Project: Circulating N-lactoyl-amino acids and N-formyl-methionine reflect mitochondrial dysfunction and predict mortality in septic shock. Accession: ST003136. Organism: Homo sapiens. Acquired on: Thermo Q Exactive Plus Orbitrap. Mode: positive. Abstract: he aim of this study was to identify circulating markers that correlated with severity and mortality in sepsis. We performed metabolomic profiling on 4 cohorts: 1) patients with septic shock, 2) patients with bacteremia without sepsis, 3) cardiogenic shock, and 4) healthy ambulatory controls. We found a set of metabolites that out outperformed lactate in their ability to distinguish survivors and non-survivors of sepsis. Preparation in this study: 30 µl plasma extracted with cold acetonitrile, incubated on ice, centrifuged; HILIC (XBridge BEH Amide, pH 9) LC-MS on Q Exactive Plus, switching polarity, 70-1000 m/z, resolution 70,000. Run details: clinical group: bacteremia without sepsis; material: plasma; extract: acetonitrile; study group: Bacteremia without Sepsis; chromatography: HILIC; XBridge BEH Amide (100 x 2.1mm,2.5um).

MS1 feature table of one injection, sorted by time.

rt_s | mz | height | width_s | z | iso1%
287 | 246.095 | 2.3e5 | 7 | - | -
287 | 148.114 | 2.2e5 | 18 | - | -
287 | 349.073 | 2.0e5 | 7 | - | -
287 | 107.049 | 1.8e5 | 8 | - | -
287 | 565.261 | 1.1e5 | 5 | - | -
287 | 413.083 | 9.2e4 | 6 | - | -
287 | 281.030 | 9.1e4 | 5 | - | -
287 | 109.065 | 6.8e4 | 6 | - | -
287 | 311.074 | 6.4e4 | 6 | - | -
287 | 164.070 | 4.7e4 | 6 | - | -
287 | 326.086 | 4.6e4 | 11 | - | -
288 | 241.079 | 2.4e5 | 6 | - | -
288 | 577.087 | 2.2e5 | 5 | - | -
288 | 407.075 | 2.1e5 | 6 | - | -
288 | 408.073 | 1.5e5 | 12 | - | -
288 | 137.060 | 1.3e5 | 8 | - | -
288 | 219.097 | 1.0e5 | 7 | - | -
288 | 555.105 | 9.7e4 | 5 | - | -
288 | 150.055 | 9.4e4 | 7 | - | -
288 | 331.227 | 6.7e4 | 6 | - | -
289 | 196.108 | 8.9e5 | 6 | 1 | 8
289 | 721.143 | 8.3e5 | 5 | 1 | 38
289 | 160.037 | 4.1e5 | 6 | - | -
289 | 387.150 | 3.7e5 | 6 | - | -
289 | 242.113 | 2.4e5 | 6 | - | -
289 | 134.060 | 1.7e5 | 12 | - | -
289 | 388.040 | 1.4e5 | 7 | - | -
289 | 241.154 | 1.3e5 | 5 | - | -
289 | 213.084 | 7.5e4 | 5 | - | -
289 | 187.108 | 7.5e4 | 16 | - | -
289 | 388.134 | 6.8e4 | 6 | - | -
289 | 538.133 | 5.5e4 | 5 | - | -
289 | 158.071 | 4.3e4 | 5 | - | -
289 | 286.128 | 3.8e4 | 7 | - | -
289 | 783.571 | 3.4e4 | 11 | - | -
290 | 122.081 | 8.4e5 | 15 | - | -
290 | 699.161 | 7.9e5 | 5 | 1 | 24
290 | 677.179 | 5.8e5 | 6 | - | -
290 | 139.052 | 2.6e5 | 7 | - | -
290 | 118.044 | 2.4e5 | 9 | - | -
